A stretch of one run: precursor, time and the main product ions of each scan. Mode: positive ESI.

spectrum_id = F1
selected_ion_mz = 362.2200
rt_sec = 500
"ProductMz","Relative intensity"
"345.2809","31.7"
"344.3814","17.4"
"326.9803","5.3"
"181.2211","3.8"
"137.1169","4.1"
"120.1104","57.1"
"119.0698","100.0"
"113.0350","4.3"
"99.0705","9.9"
"97.1276","6.5"

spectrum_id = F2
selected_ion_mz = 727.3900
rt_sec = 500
"ProductMz","Relative intensity"
"727.3832","35.4"
"669.3326","100.0"
"613.2700","36.2"
"369.1837","10.1"
"295.1535","3.9"
"237.1096","5.5"
"195.1001","5.1"
"184.0735","6.5"
"181.0833","4.3"
"123.0420","7.7"

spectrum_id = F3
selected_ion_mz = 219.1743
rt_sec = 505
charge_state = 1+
"ProductMz","Relative intensity"
"201.2055","100.0"
"191.0457","35.3"
"178.0814","13.6"
"177.1398","51.1"
"173.1617","24.5"
"163.1964","15.2"
"161.1160","39.5"
"158.9567","51.0"
"149.1451","20.2"
"123.0802","12.9"

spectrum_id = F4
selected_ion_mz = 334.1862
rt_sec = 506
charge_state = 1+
"ProductMz","Relative intensity"
"317.2812","100.0"
"316.2249","82.1"
"299.2771","21.3"
"171.1796","21.8"
"169.0960","19.8"
"157.1486","36.8"
"115.1045","16.4"
"109.0851","16.6"
"101.1158","19.2"
"97.0907","25.1"

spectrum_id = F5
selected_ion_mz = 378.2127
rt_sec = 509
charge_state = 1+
"ProductMz","Relative intensity"
"361.2019","65.7"
"360.2727","100.0"
"248.0596","34.1"
"157.1604","31.2"
"141.0826","24.5"
"137.1407","24.5"
"115.0922","53.6"
"113.0944","40.0"
"111.1136","29.4"
"99.1353","40.7"

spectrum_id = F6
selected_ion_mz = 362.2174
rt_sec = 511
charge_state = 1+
"ProductMz","Relative intensity"
"345.2836","100.0"
"344.3920","25.5"
"327.2283","11.3"
"157.0453","20.6"
"123.1082","12.3"
"119.1139","12.4"
"113.1342","20.6"
"111.0978","14.5"
"99.0436","24.7"
"97.0728","16.7"

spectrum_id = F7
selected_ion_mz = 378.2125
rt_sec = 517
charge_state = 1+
"ProductMz","Relative intensity"
"361.2861","71.4"
"360.2476","100.0"
"248.0166","36.1"
"157.0825","45.8"
"141.1331","34.2"
"123.0993","32.0"
"115.1303","49.2"
"113.0363","36.2"
"101.0737","31.9"
"98.9847","54.9"

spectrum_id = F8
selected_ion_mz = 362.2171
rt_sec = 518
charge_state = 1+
"ProductMz","Relative intensity"
"345.1342","100.0"
"344.2886","39.9"
"302.0534","13.8"
"157.1489","20.2"
"123.1437","11.2"
"119.1280","12.7"
"113.0813","17.6"
"101.1274","14.8"
"99.0558","22.1"
"97.1243","16.2"

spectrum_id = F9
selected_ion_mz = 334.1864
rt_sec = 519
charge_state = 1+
"ProductMz","Relative intensity"
"317.1888","100.0"
"316.2881","74.0"
"299.2913","23.8"
"171.0543","27.1"
"157.0970","21.5"
"149.1636","20.9"
"123.1424","21.3"
"113.0824","25.3"
"101.0938","32.9"
"97.0565","50.5"

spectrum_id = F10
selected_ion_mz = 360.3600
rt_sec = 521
"ProductMz","Relative intensity"
"360.3633","100.0"
"242.2850","1.8"
"240.2694","11.6"
"119.0858","30.8"

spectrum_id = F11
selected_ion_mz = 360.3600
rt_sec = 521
"ProductMz","Relative intensity"
"119.0987","100.0"
"91.0931","4.4"

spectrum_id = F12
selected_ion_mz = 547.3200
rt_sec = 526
"ProductMz","Relative intensity"
"530.3177","39.6"
"529.3683","100.0"
"528.4158","8.9"
"511.6191","12.0"
"501.3342","7.3"
"489.3664","12.2"
"487.2682","17.1"
"485.5092","6.2"
"459.3517","11.1"
"417.2982","9.8"

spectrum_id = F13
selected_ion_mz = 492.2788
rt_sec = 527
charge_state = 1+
"ProductMz","Relative intensity"
"475.2564","50.0"
"474.3495","100.0"
"473.4045","52.1"
"457.3885","13.4"
"432.3083","22.0"
"403.4382","13.0"
"362.2265","33.8"
"248.1185","10.8"
"123.1039","11.6"
"113.1265","14.3"

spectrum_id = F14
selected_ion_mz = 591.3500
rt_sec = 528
"ProductMz","Relative intensity"
"574.5029","47.5"
"573.5701","100.0"
"572.8232","30.1"
"555.5679","10.7"
"533.4742","16.1"
"531.5230","17.1"
"529.6304","14.2"
"517.3933","9.2"
"503.4576","13.9"
"461.2658","17.6"

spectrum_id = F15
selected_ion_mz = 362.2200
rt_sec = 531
"ProductMz","Relative intensity"
"243.2882","5.0"
"241.2726","29.8"
"240.2692","14.9"
"120.0890","59.6"
"119.0857","100.0"

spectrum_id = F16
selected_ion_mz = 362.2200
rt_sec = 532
"ProductMz","Relative intensity"
"345.1725","47.9"
"344.2666","16.7"
"327.1429","6.3"
"240.2944","84.8"
"157.1908","4.3"
"123.1233","5.1"
"120.1062","59.4"
"119.0681","100.0"
"115.0993","6.9"
"99.1296","10.9"

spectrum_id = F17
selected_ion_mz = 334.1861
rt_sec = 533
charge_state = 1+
"ProductMz","Relative intensity"
"317.1914","100.0"
"316.3100","66.7"
"299.2342","15.6"
"204.2392","15.5"
"171.1773","35.4"
"169.1991","38.7"
"157.0483","15.1"
"149.1896","21.3"
"123.1066","16.2"
"115.1355","23.8"

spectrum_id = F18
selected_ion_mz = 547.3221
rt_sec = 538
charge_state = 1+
"ProductMz","Relative intensity"
"530.3546","34.1"
"529.4198","100.0"
"528.4899","14.1"
"511.5535","8.2"
"489.3012","12.7"
"488.3967","26.4"
"487.2872","97.7"
"485.4814","8.9"
"459.3948","11.3"
"417.3046","15.1"

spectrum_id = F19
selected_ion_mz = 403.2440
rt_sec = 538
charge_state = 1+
"ProductMz","Relative intensity"
"284.2672","23.5"
"283.2639","100.0"

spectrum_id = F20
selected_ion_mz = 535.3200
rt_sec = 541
"ProductMz","Relative intensity"
"526.9911","32.8"
"518.4446","16.5"
"517.4839","100.0"
"516.5511","26.1"
"500.3934","11.8"
"499.4576","17.1"
"477.4557","19.4"
"475.4260","40.5"
"447.2423","13.9"
"405.3008","20.9"

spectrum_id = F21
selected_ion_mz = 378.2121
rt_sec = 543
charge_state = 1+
"ProductMz","Relative intensity"
"361.2227","70.1"
"360.4278","100.0"
"359.2923","35.9"
"343.3240","35.3"
"157.1758","38.5"
"141.0881","29.0"
"115.0566","50.4"
"113.1435","38.0"
"111.1180","41.6"
"97.1292","48.8"

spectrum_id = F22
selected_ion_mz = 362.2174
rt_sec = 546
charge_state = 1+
"ProductMz","Relative intensity"
"345.2567","100.0"
"344.2883","47.8"
"343.2736","8.7"
"327.1563","14.7"
"232.1639","10.9"
"157.1265","8.9"
"113.0802","13.9"
"101.1234","11.0"
"99.1261","16.2"
"97.0689","21.9"

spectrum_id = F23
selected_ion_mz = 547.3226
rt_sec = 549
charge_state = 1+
"ProductMz","Relative intensity"
"530.3412","36.7"
"529.4111","100.0"
"528.4380","10.2"
"512.3328","9.4"
"501.3750","9.4"
"489.2793","15.6"
"487.3083","26.7"
"459.2941","10.3"
"417.1651","21.1"
"311.2420","8.9"

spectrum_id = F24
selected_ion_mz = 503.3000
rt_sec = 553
"ProductMz","Relative intensity"
"486.3639","75.7"
"485.3794","100.0"
"484.5877","20.1"
"468.3771","13.2"
"467.5208","18.6"
"445.3225","18.7"
"443.1782","23.4"
"429.3950","11.4"
"377.2596","11.5"
"373.3002","12.0"

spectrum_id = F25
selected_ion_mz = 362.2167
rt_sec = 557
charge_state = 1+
"ProductMz","Relative intensity"
"345.2015","100.0"
"344.3658","47.2"
"327.1161","22.9"
"157.1095","23.3"
"115.1063","13.4"
"113.1466","23.3"
"111.1257","12.1"
"101.1009","12.7"
"99.0637","27.8"
"97.1069","24.3"

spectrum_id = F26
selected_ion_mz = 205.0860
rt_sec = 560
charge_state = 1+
"ProductMz","Relative intensity"
"189.9028","3.7"
"187.2057","73.9"
"177.2222","45.4"
"175.8776","4.3"
"164.1780","10.3"
"163.1332","45.6"
"161.1915","13.1"
"159.1883","14.1"
"149.0669","100.0"
"111.1501","3.1"

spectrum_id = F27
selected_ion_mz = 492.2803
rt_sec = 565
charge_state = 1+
"ProductMz","Relative intensity"
"484.0897","12.8"
"483.3279","55.4"
"475.2802","54.1"
"474.4594","100.0"
"473.4203","65.5"
"457.3365","24.0"
"432.3860","23.6"
"362.2660","43.5"
"123.1345","14.7"
"113.1047","14.7"

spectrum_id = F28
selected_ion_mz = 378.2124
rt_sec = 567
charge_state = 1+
"ProductMz","Relative intensity"
"361.2439","63.8"
"360.2992","100.0"
"318.1754","24.0"
"248.2690","25.3"
"157.1316","34.4"
"141.1756","35.1"
"123.1389","35.4"
"115.1437","49.5"
"113.1201","37.3"
"99.0510","64.2"

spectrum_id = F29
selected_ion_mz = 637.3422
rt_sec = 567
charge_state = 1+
"ProductMz","Relative intensity"
"637.3431","95.3"
"581.2838","98.3"
"525.2218","25.1"
"353.1886","100.0"
"297.1258","12.1"
"241.0631","7.3"
"165.0315","14.5"

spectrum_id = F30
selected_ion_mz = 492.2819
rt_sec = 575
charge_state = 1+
"ProductMz","Relative intensity"
"483.2551","16.0"
"475.2783","59.3"
"474.3688","100.0"
"473.3922","72.3"
"457.2657","19.4"
"434.4168","14.1"
"432.3625","26.2"
"415.1554","15.8"
"362.3370","38.8"
"157.1176","16.1"

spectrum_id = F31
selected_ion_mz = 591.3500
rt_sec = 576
"ProductMz","Relative intensity"
"574.4481","40.8"
"573.3874","100.0"
"555.7100","9.8"
"545.6047","5.5"
"533.2625","18.1"
"531.4405","20.2"
"529.5945","9.2"
"515.4250","7.6"
"503.3262","10.4"
"461.3759","19.0"

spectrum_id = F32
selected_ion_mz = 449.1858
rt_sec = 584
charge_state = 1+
"ProductMz","Relative intensity"
"431.3667","13.3"
"417.1440","25.4"
"393.1669","3.3"
"389.2547","3.5"
"361.2166","4.1"
"243.0206","100.0"
"147.0157","7.2"

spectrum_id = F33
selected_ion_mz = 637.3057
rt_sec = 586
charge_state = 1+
"ProductMz","Relative intensity"
"619.4788","4.2"
"581.3136","100.0"
"525.2555","27.4"
"469.1606","18.0"
"449.1788","7.1"
"413.1365","9.6"
"393.1370","81.4"
"363.1609","5.7"
"337.0940","25.5"
"307.0933","3.5"

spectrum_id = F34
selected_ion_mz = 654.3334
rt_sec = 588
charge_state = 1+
"ProductMz","Relative intensity"
"637.3058","24.7"
"598.2239","100.0"
"597.2178","14.7"
"542.1610","42.7"
"541.1570","13.2"
"486.0971","3.0"
"410.0671","6.8"
"409.0637","11.0"
"330.1010","6.7"
"329.0972","6.7"

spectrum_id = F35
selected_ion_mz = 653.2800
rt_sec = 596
"ProductMz","Relative intensity"
"653.2817","72.1"
"597.2203","100.0"
"541.1580","35.0"
"447.1700","6.3"
"409.0641","7.0"
"385.1605","3.7"
"369.1831","18.8"
"329.0976","8.6"

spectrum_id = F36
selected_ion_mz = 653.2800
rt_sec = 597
"ProductMz","Relative intensity"
"597.2963","100.0"
"541.2507","10.0"
"447.2069","13.5"
"369.2126","45.6"

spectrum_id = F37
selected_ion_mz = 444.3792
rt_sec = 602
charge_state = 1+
"ProductMz","Relative intensity"
"427.2541","100.0"
"426.3492","30.5"
"409.3962","16.4"
"408.7426","10.7"
"386.1812","4.4"
"385.1370","4.1"
"381.2835","5.1"
"367.2106","7.2"
"169.1360","4.8"
"123.0585","4.9"

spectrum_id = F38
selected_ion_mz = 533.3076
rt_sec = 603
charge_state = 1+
"ProductMz","Relative intensity"
"524.9260","33.4"
"522.1548","11.5"
"516.3600","32.3"
"515.4962","100.0"
"514.5107","14.7"
"498.4101","15.2"
"497.4453","11.6"
"473.4323","36.0"
"445.4331","12.5"
"403.2965","17.4"

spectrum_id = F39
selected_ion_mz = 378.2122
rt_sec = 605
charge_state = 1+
"ProductMz","Relative intensity"
"361.2367","77.7"
"360.2719","100.0"
"359.3501","39.8"
"248.2522","48.0"
"157.1222","46.0"
"141.1382","41.0"
"123.1339","43.6"
"115.0930","98.8"
"113.1356","43.6"
"99.0545","87.4"

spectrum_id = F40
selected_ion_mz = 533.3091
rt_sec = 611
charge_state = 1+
"ProductMz","Relative intensity"
"524.9372","30.7"
"516.3146","33.1"
"515.4429","100.0"
"514.6944","17.2"
"498.3436","12.1"
"497.4187","17.9"
"475.3854","25.5"
"473.3172","48.7"
"445.4152","14.9"
"403.2774","24.9"

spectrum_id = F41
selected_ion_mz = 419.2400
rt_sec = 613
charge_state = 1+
"ProductMz","Relative intensity"
"402.3033","30.1"
"401.3552","100.0"
"400.4142","13.2"
"384.2050","10.1"
"373.3471","19.4"
"363.1979","23.0"
"361.1585","16.7"
"359.2272","18.5"
"331.4062","14.4"
"275.1934","10.8"

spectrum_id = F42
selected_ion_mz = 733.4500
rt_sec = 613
"ProductMz","Relative intensity"
"733.4483","16.5"
"255.1188","8.0"
"195.0986","5.5"
"191.1420","5.2"
"185.0769","8.8"
"184.0738","100.0"
"151.0737","5.7"
"137.0583","7.5"
"123.0416","6.3"
"97.0649","6.7"

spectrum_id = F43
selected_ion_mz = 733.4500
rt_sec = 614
"ProductMz","Relative intensity"
"716.6173","99.7"
"715.7620","100.0"
"715.0652","34.0"
"698.7031","33.7"
"675.6066","44.2"
"673.5029","81.0"
"645.4600","27.0"
"603.5171","58.1"
"545.4945","29.8"
"184.1494","50.0"

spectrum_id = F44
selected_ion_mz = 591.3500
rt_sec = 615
"ProductMz","Relative intensity"
"574.4940","47.4"
"573.4825","100.0"
"572.5614","13.4"
"555.3976","8.4"
"547.2197","8.3"
"533.2443","19.5"
"531.3887","26.4"
"503.2175","10.9"
"461.3113","20.6"
"347.1671","8.3"

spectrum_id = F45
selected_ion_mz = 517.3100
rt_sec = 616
"ProductMz","Relative intensity"
"329.1592","51.5"
"311.1807","43.9"
"311.1456","47.4"
"255.1205","100.0"
"211.0935","45.5"
"197.0785","50.3"
"195.1001","79.5"
"181.0835","50.3"
"123.0799","60.8"
"123.0417","91.1"

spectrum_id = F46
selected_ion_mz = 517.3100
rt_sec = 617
"ProductMz","Relative intensity"
"500.3669","39.1"
"499.2657","100.0"
"481.7101","20.3"
"459.1939","17.9"
"457.2200","33.7"
"429.3398","15.3"
"387.1649","22.0"
"327.2353","11.3"
"255.0620","10.5"
"123.1000","11.8"

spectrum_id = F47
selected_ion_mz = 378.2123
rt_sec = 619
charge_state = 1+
"ProductMz","Relative intensity"
"361.2426","78.2"
"360.3278","100.0"
"248.2467","27.4"
"157.1395","38.7"
"123.0727","29.4"
"115.1360","35.5"
"113.0702","39.2"
"111.1399","45.3"
"99.0792","63.0"
"97.1070","53.7"

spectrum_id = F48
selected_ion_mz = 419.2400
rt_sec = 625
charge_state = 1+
"ProductMz","Relative intensity"
"402.2450","21.3"
"401.3260","100.0"
"383.4226","13.7"
"377.3335","8.4"
"375.4032","7.8"
"363.2167","28.1"
"361.1625","15.1"
"359.1773","15.4"
"331.3512","10.6"
"123.1544","7.6"

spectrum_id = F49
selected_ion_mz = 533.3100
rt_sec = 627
"ProductMz","Relative intensity"
"524.8987","37.6"
"516.4628","35.8"
"515.4661","100.0"
"514.5684","21.5"
"498.4092","14.2"
"497.5998","17.6"
"475.2343","16.9"
"473.2979","29.5"
"445.4864","14.4"
"403.2660","23.4"

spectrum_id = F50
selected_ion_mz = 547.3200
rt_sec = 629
"ProductMz","Relative intensity"
"530.4593","45.9"
"529.4663","100.0"
"528.5295","17.7"
"501.5858","9.7"
"489.1997","13.6"
"487.3040","18.7"
"459.4847","9.8"
"417.2175","17.7"
"311.3546","9.1"
"237.2793","9.1"

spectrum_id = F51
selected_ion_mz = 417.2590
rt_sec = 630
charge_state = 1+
"ProductMz","Relative intensity"
"400.2517","57.3"
"399.3156","100.0"
"381.2587","11.8"
"361.2343","19.7"
"359.2413","13.8"
"357.4227","17.7"
"356.6806","7.0"
"329.2946","11.9"
"297.3169","13.5"
"123.0899","7.2"

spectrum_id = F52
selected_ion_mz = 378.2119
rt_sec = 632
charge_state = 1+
"ProductMz","Relative intensity"
"361.2440","86.7"
"360.3146","100.0"
"359.3048","46.3"
"157.0933","50.1"
"123.1027","60.1"
"115.0510","55.5"
"113.0333","68.8"
"111.1344","49.0"
"99.1016","62.3"
"97.0568","57.8"

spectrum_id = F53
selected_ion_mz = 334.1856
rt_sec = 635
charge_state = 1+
"ProductMz","Relative intensity"
"317.2563","83.8"
"316.2269","100.0"
"171.1807","26.9"
"169.1731","39.9"
"157.0203","17.9"
"149.0375","18.8"
"111.0568","18.7"
"109.1268","22.6"
"101.1296","20.5"
"97.0761","26.2"

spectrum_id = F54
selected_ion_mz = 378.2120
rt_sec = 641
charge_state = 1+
"ProductMz","Relative intensity"
"361.2594","86.4"
"359.3787","53.1"
"248.2268","61.5"
"157.1422","64.1"
"141.1010","41.1"
"115.0835","78.4"
"113.1248","86.1"
"111.1232","52.2"
"101.0846","41.1"
"99.0761","100.0"

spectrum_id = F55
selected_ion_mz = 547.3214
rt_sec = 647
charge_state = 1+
"ProductMz","Relative intensity"
"530.4244","34.4"
"529.4612","100.0"
"528.4651","13.3"
"512.4104","13.8"
"489.4436","13.2"
"488.5791","5.9"
"487.4706","16.7"
"459.3825","7.1"
"417.2307","20.8"
"237.2733","8.2"

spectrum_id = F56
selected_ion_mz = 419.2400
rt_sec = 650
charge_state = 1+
"ProductMz","Relative intensity"
"402.2590","19.7"
"401.3030","100.0"
"400.2334","12.0"
"383.2278","15.3"
"373.3690","11.4"
"363.1884","31.0"
"361.1245","15.0"
"359.2712","17.6"
"331.2963","13.1"
"275.2027","10.7"

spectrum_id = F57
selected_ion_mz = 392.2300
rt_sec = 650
"ProductMz","Relative intensity"
"375.2520","83.3"
"374.3524","100.0"
"373.4145","32.5"
"357.2934","30.9"
"280.2797","46.7"
"279.2041","33.3"
"157.1590","26.2"
"150.0276","21.1"
"149.0943","51.7"
"113.0722","33.4"

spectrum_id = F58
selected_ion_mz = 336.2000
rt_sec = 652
"ProductMz","Relative intensity"
"319.2164","32.8"
"318.2639","100.0"
"301.2185","10.9"
"300.2224","19.2"
"276.1245","17.9"
"222.2621","19.8"
"218.2278","12.1"
"181.2290","10.4"
"131.0866","15.8"
"123.1658","12.5"

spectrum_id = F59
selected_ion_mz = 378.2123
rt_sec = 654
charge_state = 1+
"ProductMz","Relative intensity"
"361.2868","89.8"
"360.3448","100.0"
"359.3600","36.4"
"343.2998","30.7"
"248.1479","47.1"
"157.1090","26.5"
"123.0710","50.1"
"115.0803","60.7"
"113.0407","35.7"
"99.0594","55.7"

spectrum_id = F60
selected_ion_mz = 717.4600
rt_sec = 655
"ProductMz","Relative intensity"
"700.4596","100.0"
"699.5268","12.7"
"644.3251","35.7"
"588.3043","5.0"
"532.1479","9.5"
"410.1552","4.7"
"191.1243","12.8"

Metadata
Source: Homo sapiens
Acquired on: LTQ Orbitrap Velos
Preparation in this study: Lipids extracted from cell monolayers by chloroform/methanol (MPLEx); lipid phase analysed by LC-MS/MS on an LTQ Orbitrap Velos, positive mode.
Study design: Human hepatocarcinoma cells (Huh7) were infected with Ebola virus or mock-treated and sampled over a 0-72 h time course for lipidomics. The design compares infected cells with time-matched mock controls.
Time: 48 h
Method: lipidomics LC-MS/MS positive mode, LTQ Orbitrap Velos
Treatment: mock infection (no virus)
Extract: chloroform/methanol lipid phase (MPLEx)
Material: hepatocarcinoma cell line cells
Study: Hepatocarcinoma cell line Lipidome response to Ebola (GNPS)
